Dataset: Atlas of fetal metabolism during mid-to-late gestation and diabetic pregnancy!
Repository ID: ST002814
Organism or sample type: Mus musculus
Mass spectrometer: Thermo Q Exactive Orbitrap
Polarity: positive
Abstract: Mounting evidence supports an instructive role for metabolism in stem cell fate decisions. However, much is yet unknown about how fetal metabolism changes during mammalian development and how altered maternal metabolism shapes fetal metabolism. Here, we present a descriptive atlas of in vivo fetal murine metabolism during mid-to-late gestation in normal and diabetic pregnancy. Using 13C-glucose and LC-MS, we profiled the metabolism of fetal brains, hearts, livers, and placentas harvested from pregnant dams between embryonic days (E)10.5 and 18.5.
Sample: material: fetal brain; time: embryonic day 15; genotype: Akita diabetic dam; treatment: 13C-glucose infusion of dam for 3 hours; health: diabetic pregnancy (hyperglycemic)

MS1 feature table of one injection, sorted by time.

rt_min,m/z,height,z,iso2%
22.88,331.2000,1.1e4,-,-
22.88,294.2052,1.1e4,-,-
22.88,270.2783,1.1e4,-,-
22.88,253.1900,1.1e4,-,-
22.88,293.2210,1.1e4,-,-
22.88,251.1269,1.0e4,-,-
22.88,264.2523,9.7e3,-,-
22.88,526.4294,9.6e3,-,-
22.88,541.0415,9.2e3,-,-
22.88,268.1028,6.7e3,-,-
22.94,250.1793,9.0e4,1,-
22.94,330.1686,6.0e4,1,-
22.94,272.2574,5.0e4,1,-
22.94,200.1640,4.7e4,-,-
22.94,428.8895,4.6e4,-,-
22.94,200.2004,4.6e4,-,-
22.94,190.0493,4.5e4,-,-
22.94,214.1794,4.1e4,-,-
22.94,315.1571,3.6e4,-,-
22.94,406.2208,3.5e4,-,-
22.94,244.2262,3.5e4,-,-
22.94,224.2002,3.5e4,-,-
22.94,258.2054,3.2e4,-,-
22.94,231.1156,3.0e4,-,-
22.94,300.2885,3.0e4,-,-
22.94,211.1688,3.0e4,-,-
22.94,256.2260,2.6e4,-,-
22.94,423.2475,2.6e4,-,-
22.94,370.2322,2.4e4,-,-
22.94,375.9359,2.4e4,-,-
22.94,680.4774,2.3e4,-,-
22.94,225.1953,2.3e4,-,-
22.94,196.0799,2.3e4,-,-
22.94,297.1586,2.2e4,-,-
22.94,216.1953,1.9e4,-,-
22.94,198.1848,1.9e4,-,-
22.94,177.1268,1.9e4,-,-
22.94,353.2056,1.8e4,-,-
22.94,316.2833,1.7e4,-,-
22.94,384.2197,1.7e4,-,-
22.94,212.0726,1.7e4,-,-
22.94,226.1792,1.6e4,-,-
22.94,166.0859,1.6e4,-,-
22.94,227.1996,1.6e4,-,-
22.94,212.1110,1.6e4,-,-
22.94,91.0538,1.5e4,-,-
22.94,310.1999,1.5e4,-,-
22.94,222.1843,1.5e4,-,-
22.94,162.1120,1.5e4,-,-
22.94,201.1845,1.5e4,-,-
22.94,286.2731,1.5e4,-,-
22.94,327.0766,1.5e4,-,-
22.94,193.1582,1.4e4,-,-
22.94,242.2105,1.4e4,-,-
22.94,328.2007,1.3e4,-,-
22.94,286.2003,1.3e4,-,-
22.94,336.1792,1.3e4,-,-
22.94,269.1848,1.3e4,-,-
22.94,257.2212,1.3e4,-,-
22.94,230.2104,1.2e4,-,-
22.94,221.0164,1.1e4,-,-
22.94,166.1222,1.0e4,-,-
22.94,388.2103,1.0e4,-,-
22.94,285.2159,9.6e3,-,-
22.94,223.1684,9.0e3,-,-
22.94,212.0689,8.9e3,-,-
22.94,239.1273,8.6e3,-,-
23.00,237.1953,2.3e5,1,-
23.00,338.3403,1.6e5,1,-
23.00,249.1952,1.3e5,1,7
23.00,238.1793,1.2e5,1,-
23.00,256.2625,9.7e4,1,-
23.00,117.0698,9.3e4,-,-
23.00,158.1535,7.1e4,-,-
23.00,228.2314,7.1e4,-,-
23.00,236.0728,5.9e4,-,-
23.00,210.1848,5.1e4,-,-
23.00,220.1689,4.2e4,-,-
23.00,172.1691,4.2e4,-,-
23.00,186.1848,2.8e4,-,-
23.00,214.2160,2.3e4,-,-
23.00,242.2467,2.3e4,-,-
23.00,355.3667,2.0e4,-,-
23.00,400.8861,1.9e4,-,-
23.00,223.1798,1.8e4,-,-
23.00,396.9142,1.8e4,-,-
23.00,241.0850,1.7e4,-,-
23.00,284.2938,1.7e4,-,-
23.00,165.1018,1.7e4,-,-
23.00,335.1563,1.7e4,-,-
23.00,156.1379,1.5e4,-,-
23.00,194.1533,1.5e4,-,-
23.00,174.1484,1.4e4,-,-
23.00,234.1847,1.4e4,-,-
23.00,144.1379,1.4e4,-,-
23.00,182.1170,1.3e4,-,-
23.00,336.3247,1.2e4,-,-
23.00,163.0749,1.2e4,-,-
23.00,154.1222,1.2e4,-,-
23.00,170.1536,1.1e4,-,-
23.00,146.1172,1.1e4,-,-
23.00,119.0854,9.6e3,-,-
23.00,265.1901,9.0e3,-,-
23.00,263.2108,8.5e3,-,-
23.05,169.1331,6.4e4,-,-
23.05,112.0869,5.2e4,-,-
23.05,188.9571,4.9e4,-,-
23.05,190.9568,4.9e4,-,-
23.05,151.0862,3.6e4,-,-
23.05,181.1329,3.2e4,-,-
23.05,180.1013,2.8e4,-,-
23.05,227.2111,2.6e4,-,-
23.05,236.2001,2.3e4,-,-
23.05,250.9870,2.2e4,-,-
23.05,226.1218,1.9e4,-,-
23.05,433.3553,1.8e4,-,-
23.05,391.9588,1.7e4,-,-
23.05,162.0909,1.6e4,-,-
23.05,219.0466,1.5e4,-,-
23.05,230.1168,1.4e4,-,-
23.05,168.1378,1.2e4,-,-
23.05,179.1173,8.7e3,-,-
23.11,220.1324,1.1e5,1,-
23.11,202.1221,9.7e4,-,-
23.11,148.0600,1.8e4,-,-
23.11,195.1851,1.7e4,-,-
23.11,181.1693,1.7e4,-,-
23.11,136.0754,1.1e4,-,-
23.11,221.0733,7.8e3,-,-
23.16,158.0960,3.8e4,-,-
23.16,132.0765,2.2e4,-,-
23.16,226.1584,1.7e4,-,-
23.16,198.0908,1.0e4,-,-
23.16,139.1226,9.7e3,-,-
23.16,195.1125,8.8e3,-,-
23.16,219.1484,8.7e3,-,-
23.16,313.3199,8.5e3,-,-
23.22,246.2418,2.2e5,1,-
23.22,218.2106,7.0e4,1,-
23.22,122.0599,5.4e4,-,-
23.22,144.0804,2.0e4,-,-
23.22,147.0760,1.8e4,-,-
23.22,308.0897,1.5e4,-,-
23.22,614.5691,7.9e3,-,-
23.22,171.0883,7.5e3,-,-
23.22,234.0901,5.9e3,-,-
23.28,184.1690,1.8e4,-,-
23.28,198.0546,1.1e4,-,-
23.28,198.1271,6.1e3,-,-
23.28,392.9582,3.9e3,-,-
23.34,138.0658,1.7e4,-,-
23.34,295.9714,6.4e3,-,-
23.39,186.9519,1.1e4,-,-
23.39,147.0549,6.1e3,-,-
23.39,371.0277,4.2e3,-,-
23.46,178.9856,4.0e4,-,-
23.46,200.9675,1.6e4,-,-
23.46,169.0014,9.8e3,-,-
23.46,164.9701,9.2e3,-,-
23.46,136.1117,8.6e3,-,-
23.46,217.0812,5.8e3,-,-
23.46,188.9475,4.2e3,-,-
23.46,171.1045,4.1e3,-,-
23.52,298.3455,6.0e3,-,-
23.52,642.6002,4.8e3,-,-
23.52,183.9919,3.9e3,-,-
23.52,196.9944,3.9e3,-,-
23.58,151.0320,6.0e3,-,-
23.64,270.3141,7.3e3,-,-
23.64,212.0707,6.0e3,-,-
23.64,170.9968,4.7e3,-,-
23.70,214.2520,1.9e4,-,-
23.70,207.0169,1.0e4,-,-
23.70,181.9965,8.7e3,-,-
23.70,171.1731,7.3e3,-,-
23.70,216.9785,4.2e3,-,-
23.76,193.0013,7.4e4,1,39
23.76,242.2831,2.2e4,1,-
23.76,196.0122,1.3e4,-,-
23.82,202.9629,6.4e3,-,-
23.82,209.0121,4.3e3,-,-
23.88,212.1284,1.7e4,-,-
23.88,180.9810,1.6e4,-,-
23.88,154.9897,9.3e3,-,-
23.88,198.0076,6.1e3,-,-
23.88,181.0138,4.1e3,-,-
23.94,212.0238,5.1e3,-,-
24.00,210.0277,1.2e4,-,-
24.00,495.9324,4.0e3,-,-
24.06,212.0616,1.7e4,-,-
24.06,171.0886,6.4e3,-,-
24.17,244.2624,4.9e3,-,-
24.17,247.2256,4.6e3,-,-
24.24,243.1943,4.1e3,-,-
24.29,212.1738,2.4e4,-,-
24.35,213.0935,1.3e4,-,-
24.35,141.1018,4.1e3,-,-
24.71,91.0545,4.5e3,-,-
24.77,294.1321,4.2e3,-,-
24.90,230.1298,5.6e3,-,-
24.90,245.2098,4.2e3,-,-
24.96,258.2780,5.7e3,-,-
24.96,324.1427,4.5e3,-,-
25.08,409.2426,7.5e3,-,-
25.08,254.1488,4.1e3,-,-
25.14,171.1197,7.2e3,-,-
25.14,215.1569,4.5e3,-,-
25.20,212.0903,5.0e4,-,-
25.20,239.0406,4.2e3,-,-
25.26,212.0147,2.2e4,-,-
25.26,212.0805,1.1e4,-,-
25.26,218.1096,4.2e3,-,-
25.32,212.1780,2.8e4,-,-
25.32,241.1437,4.2e3,-,-
25.43,230.2469,5.5e4,1,-
25.43,171.1048,5.9e3,-,-
25.43,343.2040,4.6e3,-,-
25.43,231.1579,3.9e3,-,-
25.43,87.0444,3.9e3,-,-
25.49,212.1274,3.2e4,-,-
25.49,171.1198,6.7e3,-,-
25.49,171.1061,6.2e3,-,-
25.49,163.0748,4.8e3,-,-
25.49,268.1027,4.4e3,-,-
25.49,138.0909,4.0e3,-,-
25.49,215.1381,3.9e3,-,-
25.49,170.0808,3.9e3,-,-
25.56,304.2985,1.3e4,-,-
25.56,452.3925,4.0e3,-,-
25.61,212.1747,3.3e4,-,-
25.61,141.0654,4.3e3,-,-
25.67,212.1353,7.7e3,-,-
25.67,140.0701,4.2e3,-,-
25.67,179.1061,3.9e3,-,-
25.73,212.0708,6.4e3,-,-
25.73,212.1199,5.4e3,-,-
25.73,192.1377,4.6e3,-,-
25.73,181.1216,4.5e3,-,-
25.73,241.2154,4.5e3,-,-
25.73,239.2357,4.1e3,-,-
25.79,171.1023,5.0e3,-,-
25.79,294.1320,3.9e3,-,-
25.79,240.1349,3.9e3,-,-
25.85,251.1265,4.5e3,-,-
25.85,167.0811,4.1e3,-,-
25.85,209.1936,4.0e3,-,-
25.91,202.2158,2.2e4,-,-
25.91,366.2090,4.1e3,-,-
25.97,171.1731,1.1e4,-,-
25.97,228.2676,7.4e3,-,-
26.09,490.9781,5.5e3,-,-
26.21,171.0878,9.8e3,-,-
26.21,309.1794,4.6e3,-,-
26.21,153.0502,4.4e3,-,-
26.21,139.0861,3.9e3,-,-
26.33,212.0570,1.8e4,-,-
26.33,230.1297,4.6e3,-,-
26.39,171.1197,7.5e3,-,-
26.39,161.1167,4.3e3,-,-
26.39,201.1478,3.9e3,-,-
26.45,212.0138,3.3e4,-,-
26.45,341.2166,4.8e3,-,-
26.56,212.1779,3.9e4,-,-
26.56,209.1935,4.1e3,-,-
26.62,200.2365,6.7e3,-,-
26.62,213.1949,5.1e3,-,-
26.68,212.1301,3.0e4,-,-
26.68,174.1846,4.3e3,-,-
26.68,157.1331,4.0e3,-,-
26.74,214.2159,6.7e3,-,-
26.74,212.1174,6.3e3,-,-
26.80,158.1898,3.3e4,-,-
26.80,212.0575,2.5e4,-,-
26.80,104.0824,5.9e3,-,-
26.80,119.0854,4.1e3,-,-
26.80,410.1827,3.8e3,-,-
26.86,186.2211,3.6e4,-,-
26.86,89.0712,4.4e3,-,-
26.86,209.1527,4.3e3,-,-
26.86,193.1581,3.8e3,-,-
26.91,212.1276,4.2e4,-,-
26.97,171.1733,9.0e3,-,-
26.97,280.1530,4.1e3,-,-
27.03,187.2242,4.9e3,-,-
27.03,316.2830,4.5e3,-,-
27.03,330.2157,4.2e3,-,-
27.03,199.0960,4.2e3,-,-
27.03,184.0724,4.2e3,-,-
27.03,167.0811,4.0e3,-,-
27.09,196.0162,1.2e4,-,-
27.09,223.1681,4.0e3,-,-
27.21,118.0522,4.9e3,-,-
27.21,179.1060,4.0e3,-,-
27.21,181.1216,4.0e3,-,-
27.27,212.1381,9.4e3,-,-
27.27,171.1049,5.0e3,-,-
27.27,333.1877,4.1e3,-,-
27.33,247.2255,4.1e3,-,-
27.38,118.0906,4.0e3,-,-
27.56,141.1018,4.3e3,-,-
27.67,212.0574,2.3e4,-,-
